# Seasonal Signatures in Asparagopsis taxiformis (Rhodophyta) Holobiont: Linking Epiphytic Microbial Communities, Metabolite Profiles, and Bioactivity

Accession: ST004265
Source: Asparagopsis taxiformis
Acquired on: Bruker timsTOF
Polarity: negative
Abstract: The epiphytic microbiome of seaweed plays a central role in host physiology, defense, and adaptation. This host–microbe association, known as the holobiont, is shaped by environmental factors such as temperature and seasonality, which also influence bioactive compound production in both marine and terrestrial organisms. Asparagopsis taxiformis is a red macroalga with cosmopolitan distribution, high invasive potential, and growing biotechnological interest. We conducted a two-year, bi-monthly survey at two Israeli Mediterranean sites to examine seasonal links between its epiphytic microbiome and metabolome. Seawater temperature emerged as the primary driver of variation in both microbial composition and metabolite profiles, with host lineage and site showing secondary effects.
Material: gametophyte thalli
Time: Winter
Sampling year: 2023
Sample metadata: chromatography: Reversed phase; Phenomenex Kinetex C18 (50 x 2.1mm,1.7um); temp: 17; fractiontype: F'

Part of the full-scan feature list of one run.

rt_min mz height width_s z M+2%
5.14 492.7611 1.5e3 6 - -
5.14 181.8423 1.4e3 19 - -
5.14 396.8385 1.4e3 14 - -
5.16 530.8291 5.2e3 16 - -
5.16 340.7679 2.8e3 63 - -
5.16 120.9096 2.6e3 141 - -
5.16 140.9193 2.3e3 70 - -
5.16 352.9667 2.0e3 33 - -
5.16 350.7344 1.9e3 6 - -
5.16 299.0450 1.7e3 20 - -
5.16 296.6879 1.6e3 27 - -
5.16 490.7622 1.5e3 13 - -
5.16 568.5762 1.5e3 14 - -
5.18 346.7387 6.0e3 8 - -
5.18 348.7366 5.8e3 8 - -
5.18 369.6802 4.0e3 34 - -
5.18 284.7342 3.5e3 80 - -
5.18 344.7408 2.4e3 6 - -
5.18 344.7807 2.3e3 48 - -
5.18 462.8040 2.2e3 12 - -
5.18 179.8445 1.7e3 26 - -
5.21 286.7329 3.6e3 40 - -
5.21 240.0790 3.1e3 28 - -
5.21 552.5976 2.4e3 41 - -
5.21 460.8064 2.2e3 17 - -
5.21 448.7074 1.4e3 27 - -
5.21 494.6717 1.2e3 14 - -
5.23 432.6937 6.5e3 35 - -
5.23 560.6698 3.8e3 10 - -
5.23 221.0672 2.2e3 34 - -
5.23 436.6891 2.0e3 34 - -
5.23 290.7490 1.7e3 23 - -
5.23 298.6862 1.4e3 17 - -
5.23 448.7692 1.4e3 8 - -
5.23 414.7482 1.4e3 23 - -
5.25 390.6835 7.2e3 32 - -
5.25 558.6725 5.2e3 10 - -
5.25 392.6814 5.1e3 28 - -
5.25 620.5239 5.0e3 27 - -
5.25 766.3611 4.7e3 25 - -
5.25 452.5989 3.5e3 22 - -
5.25 550.5982 2.5e3 35 - -
5.25 714.4484 1.8e3 29 - -
5.25 424.6896 1.8e3 48 - -
5.25 292.7482 1.7e3 15 - -
5.25 624.5191 1.6e3 20 - -
5.25 140.9380 1.5e3 29 - -
5.25 758.5193 1.5e3 23 - -
5.25 212.8378 1.3e3 17 - -
5.25 386.6865 1.2e3 19 - -
5.27 600.5154 5.9e3 25 - -
5.27 604.5110 4.8e3 25 - -
5.27 618.5259 4.0e3 23 - -
5.27 622.5214 3.9e3 26 - -
5.27 306.7616 2.9e3 30 - -
5.27 103.0037 2.7e3 68 - -
5.27 444.7743 2.6e3 12 - -
5.27 598.5168 2.5e3 23 - -
5.27 768.3593 2.3e3 20 - -
5.27 446.7724 2.2e3 12 - -
5.27 856.3566 2.0e3 30 - -
5.27 393.1130 1.9e3 7 - -
5.27 516.6788 1.9e3 13 - -
5.27 456.5954 1.7e3 16 - -
5.27 257.1753 1.6e3 7 - -
5.27 588.6999 1.6e3 6 - -
5.27 474.6051 1.5e3 20 - -
5.30 602.5133 7.1e3 25 - -
5.30 434.6916 4.9e3 34 - -
5.30 394.7245 4.2e3 10 - -
5.30 472.6076 3.2e3 23 - -
5.30 312.7554 3.1e3 25 - -
5.30 470.6095 2.8e3 28 - -
5.30 760.3672 2.4e3 25 - -
5.30 642.5087 2.4e3 6 - -
5.30 396.7224 2.1e3 6 - -
5.30 640.5107 1.6e3 6 - -
5.30 460.7542 1.6e3 15 - -
5.32 377.9834 6.5e3 8 - -
5.32 764.3629 5.7e3 24 - -
5.32 762.3651 5.0e3 22 - -
5.32 430.6957 4.8e3 36 - -
5.32 432.7572 3.6e3 24 - -
5.32 404.8811 2.3e3 6 - -
5.32 358.9323 2.1e3 6 - -
5.32 616.5275 2.1e3 22 - -
5.32 380.8433 2.0e3 7 - -
5.32 450.6011 1.9e3 19 - -
5.32 620.5895 1.7e3 35 - -
5.32 241.0752 1.6e3 24 - -
5.32 810.4368 1.2e3 7 - -
5.34 379.9811 5.6e3 10 - -
5.34 388.6853 5.2e3 32 - -
5.34 118.9116 2.7e3 131 - -
5.34 606.5103 2.4e3 25 - -
5.34 360.8570 2.3e3 8 - -
5.34 418.8314 2.2e3 9 - -
5.34 434.7538 2.1e3 22 - -
5.34 858.3545 2.0e3 32 - -
5.34 468.6120 1.6e3 19 - -
5.34 261.0603 1.6e3 8 - -
5.34 614.7348 1.5e3 10 - -
5.34 166.9170 1.2e3 15 - -
5.37 552.8363 5.3e3 22 - -
5.37 454.5968 3.5e3 23 - -
5.37 338.7699 2.9e3 62 - -
5.37 323.7606 2.6e3 88 - -
5.37 510.6854 2.4e3 27 - -
5.37 612.7372 2.3e3 23 - -
5.37 712.4498 1.9e3 28 - -
5.37 450.7051 1.9e3 39 - -
5.37 506.6898 1.5e3 6 - -
5.37 618.5910 1.5e3 26 - -
5.37 494.6356 1.5e3 13 - -
5.39 538.5461 7.4e3 7 - -
5.39 540.5444 7.4e3 7 - -
5.39 550.8383 6.0e3 22 - -
5.39 502.7997 4.6e3 8 - -
5.39 504.7978 3.9e3 11 - -
5.39 542.5422 3.9e3 7 - -
5.39 536.5476 3.7e3 7 - -
5.39 456.8110 3.0e3 9 - -
5.39 458.8095 2.9e3 6 - -
5.39 508.6886 2.3e3 6 - -
5.39 506.7957 2.2e3 6 - -
5.39 627.5130 1.7e3 6 - -
5.39 854.3577 1.4e3 20 - -
5.41 625.5162 3.7e3 9 - -
5.41 474.7667 3.5e3 8 - -
5.41 623.5183 3.4e3 11 - -
5.41 500.8024 3.3e3 6 - -
5.41 642.5928 2.9e3 11 - -
5.41 548.8391 2.2e3 25 - -
5.41 498.8072 2.2e3 8 - -
5.41 621.5210 1.8e3 8 - -
5.41 404.7632 1.5e3 7 - -
5.41 394.6803 1.3e3 23 - -
5.44 526.6815 2.4e3 8 - -
5.44 554.8344 2.1e3 21 - -
5.44 452.9012 1.7e3 31 - -
5.44 374.7525 1.7e3 10 - -
5.44 452.6413 1.6e3 8 - -
5.47 478.6771 5.3e3 8 - -
5.47 486.6695 4.3e3 10 - -
5.47 268.8278 2.9e3 11 - -
5.47 596.6858 2.5e3 10 - -
5.47 700.5115 2.5e3 10 - -
5.47 702.5114 1.8e3 10 - -
5.47 698.5126 1.8e3 7 - -
5.47 568.5935 1.7e3 16 - -
5.47 372.7541 1.2e3 17 - -
5.47 596.7391 1.1e3 7 - -
5.50 446.7557 4.0e3 10 - -
5.50 598.6857 3.8e3 12 - -
5.50 448.7537 3.5e3 12 - -
5.50 600.6839 2.8e3 10 - -
5.50 373.1029 2.2e3 7 - -
5.50 444.7570 2.0e3 7 - -
5.50 546.6707 1.8e3 21 - -
5.50 678.6111 1.7e3 7 - -
5.53 410.6695 7.2e3 9 - -
5.53 164.0718 6.7e3 8 - -
5.53 528.6634 5.9e3 10 - -
5.53 530.6604 4.9e3 8 - -
5.53 430.7596 3.1e3 25 - -
5.53 408.6721 1.7e3 7 - -
5.53 428.6989 1.7e3 29 - -
5.56 257.9422 4.0e3 7 - -
5.56 309.1712 3.8e3 12 - -
5.56 478.7185 2.2e3 24 - -
5.56 334.7569 2.1e3 18 - -
5.56 332.7592 2.0e3 16 - -
5.56 374.7297 1.7e3 59 - -
5.56 548.6699 1.6e3 20 - -
5.56 372.7319 1.5e3 18 - -
5.58 354.7203 7.2e3 11 - -
5.58 439.6785 5.7e3 7 - -
5.58 504.6812 5.0e3 11 - -
5.58 671.5036 4.7e3 9 - -
5.58 437.6804 4.7e3 7 1 -
5.58 441.6767 4.6e3 7 - -
5.58 456.6568 4.5e3 18 - -
5.58 358.7159 4.4e3 9 - -
5.58 506.6834 3.8e3 9 - -
5.58 460.7886 3.4e3 9 - -
5.58 669.5055 3.3e3 9 - -
5.58 458.7910 3.2e3 15 - -
5.58 673.5013 3.1e3 9 - -
5.58 508.6816 3.1e3 7 - -
5.58 584.6200 3.1e3 11 - -
5.58 582.6249 2.5e3 12 - -
5.58 352.7222 2.3e3 9 - -
5.58 452.7024 1.8e3 30 - -
5.58 840.4000 1.8e3 13 - -
5.62 442.6779 7.4e3 9 - -
5.62 566.5953 7.1e3 20 - -
5.62 560.6018 6.8e3 25 - -
5.62 398.7510 6.6e3 15 - -
5.62 440.6801 5.9e3 9 - -
5.62 404.7447 5.8e3 22 - -
